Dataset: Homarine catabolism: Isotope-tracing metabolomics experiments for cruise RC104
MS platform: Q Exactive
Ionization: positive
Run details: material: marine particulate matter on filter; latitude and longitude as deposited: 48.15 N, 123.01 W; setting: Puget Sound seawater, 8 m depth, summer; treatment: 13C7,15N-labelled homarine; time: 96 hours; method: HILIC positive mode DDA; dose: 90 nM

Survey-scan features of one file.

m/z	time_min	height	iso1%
137.0649	7.11	1.5e4	-
242.2223	7.14	2.7e4	-
223.0961	7.14	1.1e4	-
229.0947	7.14	9.7e3	-
195.1225	7.14	8.9e3	-
213.0940	7.14	8.7e3	-
229.1908	7.14	7.9e3	-
386.1177	7.14	7.8e3	-
113.0477	7.16	4.9e4	-
250.0795	7.16	4.1e4	-
455.1880	7.16	3.9e4	25
245.1494	7.16	8.3e3	-
190.0497	7.16	8.1e3	-
137.4619	7.16	8.1e3	-
201.0521	7.18	2.4e4	-
145.0988	7.18	2.4e4	-
218.1021	7.21	4.2e4	-
144.9273	7.21	2.6e4	-
116.0577	7.21	1.1e4	-
148.0391	7.21	8.2e3	-
86.0843	7.21	8.1e3	-
84.0579	7.23	3.8e4	-
148.0602	7.23	9.9e3	-
109.1014	7.23	9.3e3	-
222.1122	7.23	8.7e3	-
109.0762	7.25	4.6e4	-
263.1109	7.25	3.2e4	-
148.0966	7.25	2.1e4	-
294.1920	7.25	1.3e4	-
94.0529	7.25	1.1e4	-
266.0534	7.25	1.1e4	-
243.2064	7.27	1.2e4	-
186.9976	7.30	1.4e4	-
99.0920	7.30	8.1e3	-
269.1128	7.32	1.0e4	-
97.0652	7.32	9.3e3	-
222.0195	7.32	9.1e3	-
258.1445	7.32	8.7e3	-
128.0696	7.35	7.4e4	-
131.1623	7.35	2.4e4	-
85.0514	7.35	2.3e4	-
275.0906	7.35	1.1e4	-
196.0802	7.35	1.1e4	-
163.0326	7.35	1.0e4	-
168.9458	7.35	9.0e3	-
172.1523	7.35	8.8e3	-
340.1545	7.37	3.0e4	-
165.0701	7.37	2.9e4	-
161.0959	7.37	2.6e4	-
150.1124	7.37	2.0e4	-
208.0966	7.37	1.7e4	-
206.0456	7.37	1.6e4	-
229.1214	7.37	1.5e4	-
226.1071	7.37	1.4e4	-
258.1082	7.37	1.0e4	-
87.0558	7.37	9.2e3	-
198.1123	7.37	8.5e3	-
286.3938	7.37	7.8e3	-
283.1284	7.39	6.3e4	18
286.1412	7.39	6.0e4	-
277.1988	7.39	5.2e4	-
270.1206	7.39	2.3e4	-
251.1023	7.39	2.0e4	-
387.2707	7.39	1.7e4	-
158.0810	7.39	1.1e4	-
268.1400	7.39	9.9e3	-
142.0516	7.39	9.8e3	-
112.0759	7.39	9.3e3	-
311.1404	7.39	9.3e3	-
236.1642	7.39	9.0e3	-
136.0214	7.39	8.6e3	-
188.1279	7.39	8.3e3	-
158.1174	7.39	7.9e3	-
149.0232	7.41	4.8e4	-
133.0989	7.41	3.1e4	-
77.0733	7.41	1.7e4	-
338.1598	7.41	1.4e4	-
235.0901	7.41	1.3e4	-
95.0495	7.41	1.2e4	-
176.0776	7.41	1.0e4	-
216.0581	7.41	7.8e3	-
172.1159	7.43	5.7e4	-
198.0595	7.43	2.2e4	-
98.0968	7.43	1.7e4	-
140.0211	7.43	1.4e4	-
241.0816	7.43	1.3e4	-
103.0505	7.43	1.3e4	-
117.0660	7.43	1.0e4	-
122.5472	7.46	3.5e4	-
75.0559	7.46	2.0e4	-
134.1085	7.46	1.3e4	-
134.0323	7.48	2.3e4	-
176.0656	7.48	1.7e4	-
190.0496	7.48	9.8e3	-
236.1241	7.50	1.5e4	-
111.0393	7.50	1.1e4	-
143.1542	7.50	9.9e3	-
170.1286	7.50	8.7e3	-
213.1232	7.50	8.4e3	-
289.1754	7.50	8.3e3	-
84.0579	7.53	4.3e4	-
236.0728	7.53	9.1e3	-
143.0814	7.53	7.8e3	-
162.1123	7.55	7.8e4	-
95.0442	7.55	2.8e4	-
102.0552	7.55	2.1e4	-
158.0946	7.55	1.1e4	-
107.0898	7.55	1.0e4	-
256.0586	7.55	8.2e3	-
183.1602	7.55	8.1e3	-
212.0325	7.55	8.1e3	-
95.0689	7.55	7.9e3	-
168.0653	7.57	3.1e4	-
172.0966	7.57	1.7e4	-
146.0810	7.57	1.5e4	-
320.1698	7.57	1.2e4	-
250.0506	7.59	3.8e4	-
359.2646	7.59	1.4e4	-
117.1024	7.59	1.1e4	-
223.0962	7.59	9.5e3	-
276.1009	7.61	3.3e4	-
217.0681	7.61	1.7e4	-
120.9723	7.61	1.7e4	-
355.3677	7.61	1.0e4	-
216.0662	7.61	1.0e4	-
232.1289	7.63	2.8e4	-
89.0714	7.63	1.8e4	-
137.9837	7.63	1.3e4	-
82.0143	7.63	8.8e3	-
189.1232	7.65	3.4e4	-
168.0435	7.65	1.1e4	-
88.1125	7.67	3.1e4	-
191.1106	7.67	2.1e4	-
257.1491	7.67	2.0e4	-
233.1117	7.69	1.9e4	-
86.0605	7.71	5.9e4	-
70.0658	7.71	3.2e4	-
232.1194	7.73	3.7e4	-
190.0894	7.73	3.6e4	-
244.1177	7.73	1.5e4	-
115.1232	7.75	5.8e4	-
118.1137	7.75	5.3e4	-
118.1121	7.77	5.6e4	-
102.0552	7.79	5.6e4	-
179.0046	7.79	5.1e4	-
89.1078	7.79	4.5e4	-
318.9499	7.79	2.5e4	-
257.1526	7.81	5.7e4	-
62.9824	7.81	3.9e4	-
118.1461	7.83	7.2e4	-
118.0513	7.83	6.8e4	-
121.0942	7.83	6.1e4	-
118.2047	7.85	8.0e4	-
124.1002	7.87	7.7e4	-
151.0350	7.87	7.6e4	-
84.0578	7.87	5.2e4	-
104.0531	7.87	4.1e4	-
186.9436	7.89	4.0e4	-
60.0581	7.90	3.3e4	-
118.1215	7.92	7.9e4	-
118.1479	7.92	6.0e4	-
183.0762	7.92	5.7e4	-
118.1147	7.94	7.7e4	-
60.0451	7.94	6.3e4	-
288.1911	7.94	5.5e4	-
118.4108	7.94	5.1e4	-
118.0240	7.96	6.7e4	-
118.1810	7.96	6.4e4	-
194.1174	7.98	8.2e4	-
153.0534	7.98	6.5e4	-
111.0919	7.98	6.3e4	-
118.1128	7.98	6.3e4	-
90.0666	8.00	7.2e4	-
118.0579	8.00	6.9e4	-
118.0289	8.00	6.1e4	-
89.1078	8.04	4.5e4	-
187.1076	8.04	4.3e4	-
286.1475	8.04	3.5e4	-
320.1696	8.04	2.7e4	-
118.1480	8.06	6.4e4	-
186.9437	8.06	2.8e4	-
101.0826	8.06	2.1e4	-
95.0244	8.09	5.1e4	-
241.1543	8.09	4.3e4	-
225.2071	8.09	3.8e4	-
99.0556	8.09	2.6e4	-
166.1072	8.11	7.7e4	-
108.0810	8.11	6.0e4	-
148.1119	8.11	3.5e4	-
231.1336	8.13	4.7e4	-
84.0579	8.13	4.5e4	-
290.0855	8.13	3.6e4	-
89.0714	8.13	1.8e4	-
213.0944	8.13	1.4e4	-
314.1453	8.15	6.2e4	-
250.0506	8.15	3.1e4	-
95.0493	8.15	2.4e4	-
80.0500	8.15	2.2e4	-
343.2949	8.15	1.9e4	-
215.0885	8.15	1.5e4	-
